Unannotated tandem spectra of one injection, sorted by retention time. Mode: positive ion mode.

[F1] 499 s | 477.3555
477.355 (100), 444.388 (8), 362.191 (7), 474.324 (6), 149.129 (6), 475.412 (6), 250.069 (6), 81.070 (5), 153.059 (5), 443.393 (5), 137.133 (5), 173.137 (4), 361.202 (4), 162.134 (4), 211.163 (4), 418.272 (4), 138.134 (4), 223.052 (4), 147.118 (3), 233.046 (3), 251.073 (3), 425.370 (3), 177.132 (3), 127.113 (3), 273.258 (3), 306.135 (3), 135.118 (3), 163.147 (3), 308.105 (3), 355.367 (3), 85.100 (3), 148.120 (3), 283.035 (3), 309.278 (3), 181.156 (3), 237.114 (3)

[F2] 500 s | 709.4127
709.413 (100), 707.399 (42), 653.349 (6), 651.340 (4), 579.274 (2), 654.361 (2)

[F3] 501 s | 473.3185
473.315 (100), 361.192 (85), 249.069 (71), 417.255 (38), 362.197 (36), 305.132 (27), 471.327 (17), 418.261 (17), 306.140 (10), 173.035 (8), 363.206 (7), 159.114 (6), 417.200 (6), 153.130 (5), 250.068 (5), 307.146 (5), 361.126 (5), 133.100 (5), 95.087 (5), 252.087 (5), 363.171 (4), 111.076 (4), 153.090 (4), 305.083 (4), 419.239 (4), 164.924 (4), 188.101 (4), 229.089 (4), 197.122 (4), 471.408 (4), 123.115 (3), 203.106 (3), 337.099 (3), 361.255 (3), 368.332 (3), 470.393 (3)

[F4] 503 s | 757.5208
757.519 (100), 755.045 (18), 755.545 (15), 175.133 (7), 273.187 (5), 746.531 (4), 215.143 (3), 747.036 (3), 186.123 (3), 389.254 (3), 505.340 (2), 679.464 (2), 447.306 (2), 563.373 (2), 244.171 (2), 331.222 (2), 251.187 (2), 117.092 (2), 755.453 (2), 747.527 (2), 255.156 (2), 753.543 (2), 277.108 (2), 101.095 (2), 233.176 (2), 291.218 (2), 115.074 (1), 302.206 (1), 379.174 (1), 622.418 (1), 405.111 (1), 418.788 (1), 621.446 (1), 680.458 (1), 621.411 (1), 754.552 (1)

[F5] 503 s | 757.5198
757.519 (100), 755.043 (19), 755.545 (16), 117.092 (5), 175.134 (5), 186.123 (4), 505.333 (3), 621.421 (3), 331.226 (3), 244.171 (3), 754.546 (3), 746.531 (3), 233.175 (3), 302.209 (2), 679.464 (2), 99.082 (2), 273.181 (2), 747.027 (2), 563.382 (2), 447.297 (2), 215.140 (2), 389.238 (2), 535.251 (2), 755.475 (1), 754.502 (1), 747.539 (1), 234.183 (1), 360.248 (1), 275.055 (1), 157.119 (1), 754.021 (1), 389.770 (1), 610.335 (1), 737.513 (1), 81.030 (1), 476.342 (1)

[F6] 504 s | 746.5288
117.091 (100), 175.134 (90), 233.174 (87), 244.167 (56), 563.375 (56), 186.125 (49), 447.289 (44), 215.143 (43), 273.186 (40), 389.250 (39), 744.847 (39), 505.340 (38), 99.079 (36), 302.209 (35), 621.421 (35), 108.087 (33), 737.501 (29), 87.041 (29), 101.093 (27), 115.077 (27), 360.247 (23), 331.231 (22), 273.694 (21), 679.459 (21), 291.213 (20), 302.711 (20), 157.120 (19), 564.396 (17), 506.335 (17), 561.359 (16), 81.030 (16), 331.212 (16), 270.716 (14), 680.463 (14), 487.323 (14), 743.524 (13)

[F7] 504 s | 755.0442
755.043 (100), 117.092 (35), 175.130 (32), 505.332 (29), 447.289 (28), 753.516 (25), 389.257 (24), 302.213 (23), 331.227 (22), 244.162 (22), 563.374 (20), 746.523 (19), 99.080 (19), 621.418 (17), 186.124 (17), 233.175 (16), 273.190 (15), 679.455 (14), 747.040 (14), 360.755 (13), 751.512 (13), 753.068 (12), 360.249 (12), 429.282 (12), 609.325 (11), 215.160 (11), 564.370 (11), 291.212 (10), 752.560 (10), 747.540 (10), 87.042 (10), 197.113 (10), 535.273 (10), 737.500 (10), 752.424 (9)

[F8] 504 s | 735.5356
570.472 (100), 117.090 (65), 233.176 (42), 175.132 (35), 571.480 (33), 87.045 (27), 262.195 (27), 108.085 (23), 204.158 (19), 552.457 (18), 176.095 (17), 101.098 (17), 733.531 (16), 291.210 (14), 733.497 (13), 99.081 (13), 166.125 (11), 320.239 (11), 732.473 (10), 157.118 (9), 115.075 (9), 158.079 (9), 572.478 (9), 408.301 (8), 483.365 (8), 159.139 (8), 309.223 (7), 267.177 (7), 583.893 (7), 102.101 (7), 349.262 (6), 140.069 (6), 234.191 (6), 176.138 (6), 487.236 (6), 195.143 (6)

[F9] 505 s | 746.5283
117.091 (100), 175.135 (91), 186.125 (66), 244.167 (65), 215.147 (65), 273.189 (49), 233.173 (46), 744.846 (39), 447.295 (33), 505.331 (33), 563.379 (31), 679.459 (31), 101.097 (31), 389.253 (30), 621.417 (28), 302.211 (28), 87.043 (24), 115.073 (22), 99.078 (21), 157.101 (18), 737.503 (17), 487.327 (15), 328.750 (15), 81.031 (13), 331.233 (13), 206.140 (13), 570.480 (13), 506.339 (13), 302.710 (12), 331.208 (12), 503.323 (12), 291.220 (12), 360.251 (12), 429.273 (11), 561.356 (11), 738.505 (11)

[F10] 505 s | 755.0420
755.039 (100), 175.136 (38), 447.296 (31), 389.248 (30), 117.090 (28), 302.215 (25), 621.413 (24), 313.195 (23), 505.336 (22), 244.166 (20), 737.514 (18), 563.361 (18), 747.026 (17), 752.563 (17), 753.068 (17), 679.471 (15), 215.146 (14), 273.185 (14), 506.347 (13), 564.377 (13), 751.509 (13), 753.499 (12), 118.097 (12), 349.065 (12), 753.541 (12), 680.477 (11), 751.568 (11), 233.178 (11), 751.426 (11), 617.476 (10), 752.527 (10), 487.325 (10), 173.117 (10), 448.299 (9), 738.502 (9), 186.135 (9)

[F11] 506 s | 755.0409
755.041 (100), 117.093 (48), 115.072 (32), 505.332 (31), 389.261 (29), 751.421 (27), 621.423 (26), 175.131 (25), 233.177 (24), 679.455 (23), 244.167 (22), 447.294 (22), 215.146 (22), 563.377 (20), 752.427 (18), 243.156 (18), 753.490 (17), 157.128 (14), 302.214 (14), 746.527 (14), 503.311 (14), 609.317 (13), 186.126 (13), 752.569 (13), 101.098 (13), 752.305 (12), 99.078 (12), 751.545 (12), 247.064 (11), 737.519 (11), 578.504 (11), 745.525 (11), 197.108 (10), 301.201 (10), 753.066 (10), 622.397 (10)

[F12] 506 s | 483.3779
483.380 (100), 481.366 (13), 481.546 (8), 480.552 (5), 481.264 (4), 99.115 (3), 313.280 (3), 150.871 (3), 123.059 (3), 175.140 (2), 85.066 (2), 102.058 (2), 205.116 (2), 467.367 (2), 99.079 (2), 210.126 (2), 369.196 (2), 154.089 (2), 310.301 (2), 369.118 (2), 165.118 (2), 360.334 (2), 106.032 (2), 434.289 (2), 480.403 (2), 87.043 (2), 112.083 (2), 137.134 (2), 149.090 (2), 163.095 (2), 413.810 (2), 83.047 (2), 219.074 (2), 129.067 (1), 278.181 (1), 243.174 (1)

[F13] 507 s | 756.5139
756.512 (100), 754.557 (20), 505.341 (19), 117.092 (18), 754.027 (14), 389.249 (12), 563.391 (11), 447.297 (11), 215.143 (10), 753.521 (9), 609.333 (9), 331.233 (8), 679.450 (8), 746.523 (8), 175.132 (8), 115.075 (8), 244.166 (7), 302.203 (7), 747.028 (7), 233.176 (6), 621.401 (6), 679.491 (6), 186.121 (6), 321.059 (6), 273.192 (6), 301.200 (5), 737.501 (5), 131.035 (5), 157.119 (5), 448.292 (5), 677.447 (5), 177.057 (5), 312.188 (5), 720.913 (5)

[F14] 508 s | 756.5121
756.512 (100), 505.337 (14), 754.533 (13), 447.294 (12), 389.259 (12), 233.178 (12), 746.531 (11), 175.133 (10), 273.183 (9), 754.030 (8), 313.207 (8), 248.026 (7), 117.095 (7), 753.476 (6), 753.526 (6), 679.471 (6), 115.074 (6), 99.076 (6), 329.191 (6), 185.112 (6), 186.126 (6), 214.139 (5), 476.834 (5), 747.537 (5), 244.166 (5), 753.574 (5), 563.384 (5), 236.156 (5), 747.036 (5), 737.513 (5), 330.221 (4), 559.497 (4), 109.101 (4), 680.433 (4), 159.126 (4), 132.073 (4)

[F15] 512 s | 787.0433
787.042 (100), 784.060 (32), 784.567 (23), 750.590 (21), 588.537 (21), 785.065 (15), 260.237 (15), 751.588 (10), 589.540 (10), 785.524 (8), 570.524 (7), 606.547 (7), 175.134 (6), 117.089 (4), 776.046 (4), 215.152 (4), 328.319 (4), 278.246 (4), 768.590 (4), 607.550 (4), 783.605 (3), 752.593 (3), 261.222 (3), 783.524 (3), 590.541 (3), 243.212 (3), 424.382 (3), 679.469 (3), 186.124 (3), 447.287 (3), 273.184 (3), 331.221 (2), 244.168 (2), 775.558 (2), 784.473 (2), 302.710 (2)

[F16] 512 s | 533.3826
533.380 (100), 531.386 (6), 282.276 (4), 531.316 (4), 249.125 (2), 442.838 (2), 513.606 (2), 195.106 (2), 95.083 (1), 222.194 (1), 331.225 (1), 531.436 (1), 180.058 (1), 262.129 (1), 504.329 (1), 517.454 (1), 205.102 (1), 265.104 (1), 327.331 (1), 253.266 (1), 264.268 (1), 283.218 (1), 494.976 (1), 530.340 (1), 117.089 (1), 149.096 (1), 203.175 (1), 501.345 (1), 526.732 (1), 210.124 (1), 235.134 (1), 267.084 (1), 314.274 (1), 496.449 (1), 107.087 (1), 209.155 (1)

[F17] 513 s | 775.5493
117.090 (100), 175.133 (68), 186.124 (44), 244.167 (41), 233.176 (38), 215.144 (37), 505.333 (31), 115.075 (26), 273.182 (26), 99.082 (25), 447.295 (24), 101.095 (23), 563.379 (23), 621.416 (21), 389.251 (20), 291.219 (20), 302.206 (20), 737.504 (20), 157.121 (19), 773.533 (18), 118.095 (13), 108.084 (13), 503.318 (12), 184.073 (12), 756.548 (12), 738.502 (11), 775.543 (11), 176.132 (11), 772.557 (11), 506.333 (11), 680.460 (10), 313.202 (10), 677.454 (9), 612.510 (9), 81.030 (9), 476.333 (8)

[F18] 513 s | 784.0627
784.066 (100), 750.592 (42), 588.531 (40), 117.092 (36), 781.587 (35), 260.238 (31), 175.134 (23), 780.455 (21), 737.506 (20), 775.555 (18), 186.123 (16), 563.380 (16), 447.293 (15), 621.426 (15), 233.176 (15), 505.334 (14), 776.040 (13), 606.540 (13), 751.590 (13), 589.539 (13), 782.558 (12), 782.098 (12), 115.074 (11), 781.451 (10), 261.238 (10), 302.712 (10), 506.334 (10), 570.524 (9), 291.221 (8), 624.557 (8), 389.253 (8), 777.055 (8), 561.357 (8), 781.505 (8), 273.185 (7), 101.098 (7)

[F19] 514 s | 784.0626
784.063 (100), 117.092 (48), 780.462 (35), 563.372 (30), 447.293 (30), 175.133 (24), 621.432 (22), 505.338 (22), 781.584 (21), 588.531 (19), 679.452 (17), 273.186 (17), 781.455 (17), 750.588 (16), 737.507 (16), 776.042 (13), 389.252 (12), 81.031 (12), 260.239 (12), 243.216 (11), 186.123 (10), 429.287 (10), 244.168 (10), 273.694 (10), 738.510 (10), 302.207 (9), 331.213 (9), 99.079 (9), 751.581 (8), 176.139 (8), 231.211 (8), 291.213 (8), 622.420 (8), 782.476 (7)

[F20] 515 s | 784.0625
784.066 (100), 780.454 (27), 505.333 (24), 244.165 (20), 117.090 (19), 563.383 (19), 781.581 (19), 679.453 (18), 389.255 (17), 302.205 (17), 175.133 (15), 621.415 (14), 750.585 (12), 776.557 (12), 781.464 (11), 87.047 (11), 782.092 (11), 447.289 (10), 99.080 (10), 331.226 (10), 371.241 (10), 81.032 (9), 588.531 (9), 233.175 (9), 776.060 (9), 448.301 (9), 115.074 (8), 506.340 (8), 775.551 (8), 273.184 (8), 737.498 (8), 780.580 (8), 260.237 (8), 738.510 (7), 622.416 (7), 773.063 (7)

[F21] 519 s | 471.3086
471.309 (100), 468.387 (21), 469.376 (6), 97.065 (6), 468.537 (4), 177.132 (3), 105.038 (3), 97.081 (3), 225.171 (3), 123.077 (3), 111.121 (2), 229.233 (2), 157.084 (2), 158.127 (2), 398.267 (2), 450.426 (2), 455.317 (2), 173.137 (2), 288.204 (2), 380.270 (2), 277.288 (2), 123.112 (2), 177.112 (2), 414.389 (2), 97.099 (2), 143.069 (2), 153.173 (2), 233.123 (2), 424.106 (2), 467.534 (2), 295.300 (2), 437.328 (1), 469.775 (1), 393.206 (1)

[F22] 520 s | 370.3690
370.364 (100), 368.412 (13), 114.091 (10), 83.087 (8), 156.001 (7), 245.053 (7), 210.190 (7), 107.086 (6), 138.106 (6), 352.358 (6), 97.067 (6), 113.132 (6), 125.128 (6), 140.154 (6), 100.072 (5), 227.199 (5), 81.071 (5), 85.098 (5), 96.084 (5), 122.105 (5), 352.275 (5), 221.232 (5), 322.291 (5), 142.124 (4), 261.041 (4), 352.303 (4), 350.330 (4), 368.383 (4)

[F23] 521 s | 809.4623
809.466 (100), 117.092 (8), 175.134 (8), 806.584 (6), 807.555 (6), 186.123 (6), 233.176 (6), 447.294 (5), 787.456 (4), 299.137 (4), 805.580 (4), 788.451 (4), 806.527 (4), 459.199 (3), 707.400 (3), 389.253 (3), 621.426 (3), 215.147 (3), 505.334 (3), 563.368 (3), 807.475 (3), 805.536 (3), 635.344 (3), 95.051 (2), 753.405 (2), 299.737 (2), 365.143 (2), 509.412 (2), 195.029 (2), 251.126 (2), 804.581 (2)

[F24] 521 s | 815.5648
815.566 (100), 813.590 (22), 813.087 (18), 244.168 (7), 811.482 (7), 249.003 (6), 337.107 (5), 389.259 (5), 186.130 (4), 429.278 (4), 81.068 (4), 365.140 (4), 273.184 (4), 740.445 (4), 217.012 (3), 335.010 (3), 679.459 (3), 725.403 (3), 639.326 (3), 621.412 (3), 429.238 (3), 215.143 (3), 447.314 (3), 563.388 (3), 353.012 (3), 233.015 (3), 680.336 (3), 805.075 (3), 102.102 (3), 189.072 (3), 737.526 (3), 812.496 (2), 81.031 (2), 651.370 (2), 331.179 (2), 175.134 (2)

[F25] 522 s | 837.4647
837.462 (100), 835.483 (27), 781.391 (12), 835.580 (10), 725.331 (7), 834.591 (7), 635.340 (6), 365.133 (6), 595.198 (5), 579.281 (5), 833.590 (5), 833.470 (4), 835.075 (4), 782.394 (4), 707.326 (4), 835.668 (3), 497.310 (3), 669.275 (3), 834.471 (3), 279.084 (3), 365.194 (3), 751.477 (3), 249.003 (3), 596.204 (3), 834.063 (3), 233.171 (3), 534.353 (3), 580.285 (3), 125.098 (2), 113.058 (2), 435.196 (2), 166.129 (2), 200.120 (2), 251.087 (2), 265.168 (2), 291.224 (2)

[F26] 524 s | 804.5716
355.031 (100), 117.091 (95), 175.134 (56), 244.167 (45), 215.147 (39), 273.188 (37), 233.174 (36), 505.338 (35), 447.296 (34), 563.378 (31), 302.210 (30), 541.228 (25), 235.022 (23), 389.252 (22), 727.432 (22), 186.122 (21), 621.415 (21), 597.288 (20), 309.025 (19), 101.095 (19), 281.031 (18), 331.230 (18), 81.031 (18), 115.077 (18), 219.029 (17), 356.036 (17), 291.223 (17), 157.125 (17), 265.036 (16), 331.735 (15), 679.467 (15), 217.013 (14), 487.328 (14), 263.023 (13), 795.533 (13), 313.195 (13)

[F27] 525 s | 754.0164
754.019 (100), 87.045 (82), 751.557 (72), 337.103 (42), 752.043 (25), 750.534 (23), 229.138 (17), 704.473 (17), 733.500 (17), 117.089 (17), 101.070 (15), 81.031 (14), 751.434 (14), 261.165 (13), 200.118 (12), 233.172 (12), 203.125 (10), 603.402 (10), 649.404 (10), 399.238 (9), 733.923 (9), 501.282 (8), 750.980 (8), 185.155 (8), 261.224 (8), 374.730 (8), 258.158 (8), 161.122 (8), 677.474 (8), 714.807 (8)

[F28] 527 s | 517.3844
517.390 (100), 233.116 (50), 515.358 (26), 235.131 (23), 195.141 (9), 212.138 (6), 234.122 (4), 127.112 (4), 515.420 (4), 189.087 (3), 381.725 (3), 111.081 (3), 236.141 (3), 108.087 (2), 164.151 (2), 337.112 (2), 133.085 (2), 259.152 (2), 497.428 (2), 76.021 (2), 101.070 (2), 127.148 (2), 317.026 (2), 417.339 (2)

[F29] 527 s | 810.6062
505.335 (100), 621.416 (100), 447.292 (88), 117.092 (85), 737.499 (77), 810.605 (73), 679.460 (70), 175.136 (59), 389.256 (55), 273.190 (54), 563.378 (53), 244.168 (50), 302.213 (49), 215.143 (47), 564.382 (45), 795.547 (43), 805.060 (42), 99.080 (40), 233.172 (40), 622.421 (39), 157.106 (33), 101.095 (31), 81.031 (31), 445.276 (31), 677.436 (29), 804.562 (29), 311.214 (28), 115.075 (28), 291.214 (27), 448.292 (27), 274.197 (24), 503.314 (24), 661.445 (23), 331.206 (23), 302.707 (21), 101.069 (20)

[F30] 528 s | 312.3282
312.328 (100), 149.061 (13), 270.284 (7), 242.153 (5), 191.174 (5), 170.100 (4), 231.141 (4), 257.100 (4), 249.189 (4), 310.145 (3)

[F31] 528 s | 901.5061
901.504 (100), 815.565 (41), 816.059 (35), 816.559 (20), 899.691 (16), 898.656 (15), 897.617 (14), 635.342 (14), 817.080 (13), 899.603 (13), 898.613 (12), 101.070 (11), 409.340 (9), 293.212 (7), 815.072 (7), 591.364 (7), 123.048 (6), 814.550 (6), 195.136 (6), 899.941 (6), 616.395 (6), 800.228 (6), 87.046 (6), 688.647 (6), 171.867 (5), 621.862 (5), 734.520 (5), 529.385 (5), 165.071 (5), 252.128 (5), 254.134 (5), 278.245 (5), 733.543 (5), 745.423 (5), 897.961 (5), 181.085 (5)

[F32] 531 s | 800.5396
800.539 (100), 798.067 (20), 798.562 (18), 244.165 (14), 175.133 (13), 115.075 (12), 619.399 (12), 81.032 (11), 117.093 (11), 797.560 (10), 186.126 (10), 737.499 (10), 99.079 (10), 563.381 (10), 621.420 (10), 233.172 (10), 561.360 (9), 778.045 (9), 313.197 (8), 615.479 (7), 487.330 (7), 795.544 (7), 797.042 (6), 777.534 (6), 779.031 (6), 677.453 (6), 680.479 (6), 101.095 (6), 447.819 (5), 679.472 (5), 365.134 (5), 505.329 (5), 215.145 (5), 739.518 (5), 331.214 (5), 206.137 (5)

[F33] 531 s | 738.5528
738.553 (100), 735.457 (49), 735.513 (25), 736.499 (24), 736.468 (22), 409.276 (16), 525.356 (16), 215.147 (14), 554.374 (13), 99.080 (12), 545.372 (12), 267.181 (12), 505.324 (11), 306.208 (11), 248.169 (10), 363.916 (10), 496.839 (10), 734.526 (9), 175.129 (9), 302.205 (9), 447.291 (9), 563.379 (9), 157.121 (9), 206.148 (8), 736.568 (8), 671.503 (8), 286.862 (8), 341.316 (8), 291.214 (7), 719.526 (7), 389.255 (7), 429.277 (7), 496.308 (7), 525.864 (7), 360.253 (7), 443.331 (7)

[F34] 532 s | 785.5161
785.511 (100), 783.541 (36), 783.035 (34), 87.045 (26), 81.030 (10), 763.021 (8), 229.146 (8), 782.504 (7), 175.133 (6), 115.074 (5), 733.492 (5), 762.522 (5), 200.120 (5), 203.125 (4), 258.163 (4), 781.531 (4), 399.236 (4), 287.184 (4), 371.244 (4), 611.460 (4), 129.086 (4), 365.147 (3), 299.737 (3), 649.422 (3), 185.114 (3), 765.503 (3), 505.310 (3), 763.516 (3), 159.137 (3), 291.214 (3), 451.282 (3), 251.175 (3), 507.302 (3), 618.968 (3)

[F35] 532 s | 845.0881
845.084 (100), 841.582 (19), 842.597 (18), 842.098 (18), 843.111 (14), 117.091 (6), 291.219 (4), 505.344 (4), 842.521 (4), 808.003 (3), 669.440 (3), 833.607 (3), 175.130 (3), 157.124 (3), 262.254 (3), 316.206 (3), 679.459 (3), 487.322 (2), 841.690 (2), 843.238 (2), 262.227 (2), 737.502 (2), 841.895 (2), 653.481 (2), 834.107 (2), 777.541 (2), 95.049 (2), 622.399 (2), 666.637 (2), 840.328 (2), 842.731 (2), 448.302 (2), 545.353 (2), 738.516 (2), 789.629 (2), 842.221 (2)

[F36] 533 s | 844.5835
844.585 (100), 842.108 (19), 842.606 (13), 841.600 (8), 117.091 (6), 621.422 (5), 447.313 (4), 157.120 (4), 840.568 (4), 429.278 (4), 505.328 (4), 273.185 (3), 840.898 (3), 233.172 (3), 563.380 (3), 807.992 (3), 833.574 (3), 365.139 (3), 679.468 (3), 159.137 (3), 331.211 (3), 795.540 (3), 361.258 (2), 506.351 (2), 842.733 (2), 175.132 (2), 331.237 (2), 81.030 (2), 840.636 (2), 186.113 (2), 622.404 (2), 97.871 (2), 841.240 (2), 197.097 (2), 215.152 (2), 267.149 (2)

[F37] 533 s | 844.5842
844.584 (100), 842.608 (20), 842.107 (16), 175.133 (5), 117.090 (4), 841.584 (4), 389.250 (3), 737.503 (3), 679.456 (3), 273.185 (3), 505.329 (2), 621.419 (2), 795.537 (2), 808.003 (2), 302.204 (2), 841.134 (2), 841.248 (1), 176.142 (1), 563.370 (1), 841.720 (1), 233.176 (1), 833.589 (1), 227.196 (1), 311.222 (1), 842.250 (1), 331.221 (1), 291.219 (1), 414.289 (1), 157.125 (1), 313.209 (1), 101.095 (1), 87.044 (1), 720.992 (1), 81.032 (1), 680.460 (1)

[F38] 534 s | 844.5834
844.583 (100), 842.105 (19), 842.604 (15), 117.092 (3), 621.414 (3), 841.585 (3), 233.177 (3), 737.499 (2), 447.296 (2), 389.254 (2), 563.376 (2), 331.231 (2), 833.598 (2), 115.077 (2), 840.560 (2), 175.132 (2), 81.031 (2), 87.044 (2), 505.333 (1), 841.099 (1), 118.093 (1), 273.185 (1), 302.213 (1), 679.473 (1), 677.445 (1), 99.082 (1), 842.533 (1), 101.070 (1), 157.126 (1), 255.158 (1), 795.551 (1), 841.644 (1), 235.163 (1), 834.601 (1), 561.347 (1), 680.460 (1)

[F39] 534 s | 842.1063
842.103 (100), 117.090 (31), 175.132 (30), 505.338 (28), 737.503 (28), 839.648 (22), 840.130 (21), 621.421 (20), 839.564 (19), 839.606 (18), 679.472 (17), 273.185 (16), 233.174 (16), 795.544 (13), 215.144 (12), 447.294 (12), 115.077 (12), 563.380 (11), 389.258 (11), 564.389 (9), 840.574 (9), 331.220 (8), 302.208 (8), 833.593 (8), 834.608 (8), 834.090 (8), 360.253 (7), 838.583 (7), 291.224 (7), 738.506 (7), 448.303 (7), 680.471 (6), 619.397 (6), 736.488 (6), 506.330 (6)

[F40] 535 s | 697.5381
697.542 (100), 414.303 (18), 695.537 (13), 415.308 (12), 553.538 (10), 117.090 (7), 201.165 (6), 101.072 (5), 99.082 (4), 157.126 (4), 694.545 (4), 81.033 (4), 321.241 (4), 244.176 (4), 411.361 (3), 149.054 (3), 155.105 (3), 416.307 (3), 648.478 (3), 382.226 (3), 87.045 (3), 552.547 (3), 533.367 (3), 337.115 (3), 539.444 (3), 323.259 (3), 262.181 (2), 489.421 (2), 554.533 (2), 147.121 (2), 658.456 (2), 322.252 (2), 625.901 (2), 161.094 (2), 177.129 (2), 438.234 (2)

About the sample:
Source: Homo sapiens
Mass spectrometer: maXis
Study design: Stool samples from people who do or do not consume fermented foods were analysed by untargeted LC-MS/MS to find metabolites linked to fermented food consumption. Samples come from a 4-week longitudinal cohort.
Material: feces
Data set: Danone fermentation study
Repository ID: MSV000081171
